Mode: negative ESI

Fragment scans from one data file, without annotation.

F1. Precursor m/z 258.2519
258.2521	100
68.9161	17
102.9486	4
58.9584	1
252.7300	1
84.9487	1
188.0313	1
98.0151	1

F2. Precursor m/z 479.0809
68.9138	100
149.0089	24
169.0156	23
323.0174	22
96.9603	16
255.2341	11
428.4471	7
54.9871	6
376.2831	6
69.9963	5
59.0597	5
56.0806	5
189.9882	5
246.0838	5
404.1128	5
314.7455	5
173.0752	5

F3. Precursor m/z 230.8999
70.7577	100
50.9280	23
125.5345	23
86.6719	22
91.1151	21
105.5080	21
171.7847	20

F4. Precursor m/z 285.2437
59.0135	100
285.2432	2

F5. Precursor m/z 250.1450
250.1453	100
234.1146	4
235.1208	1
205.1246	1

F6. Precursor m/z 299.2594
59.0135	100
299.2593	4
69.2292	2

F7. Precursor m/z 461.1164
89.0429	100
371.0668	40
68.9232	21
281.0164	18
339.0032	10
69.1017	8
73.0113	6
264.9845	5
282.9957	3

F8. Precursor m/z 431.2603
415.2290	100
68.9446	38
431.2596	22
411.2551	21
199.0378	18
341.2104	11
195.0630	10
337.2371	6
395.2212	6
357.2393	4
187.0382	4
269.0813	3

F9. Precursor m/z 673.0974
323.0196	100
98.9721	56
169.0274	36
96.9764	21
78.9656	17
152.9850	12
164.9970	10
149.0218	9
181.0082	9
321.0237	7
189.0336	6
249.0007	4
74.9905	4
179.0126	4
140.9962	3
341.0305	3
76.9698	3

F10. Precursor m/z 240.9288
69.0044	100
222.9724	49
160.8418	43
162.8388	29
94.9248	12
66.0960	7
131.0815	7

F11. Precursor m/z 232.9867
97.0119	100
112.9859	45
69.9535	4

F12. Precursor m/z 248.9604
112.9858	100
68.9763	10
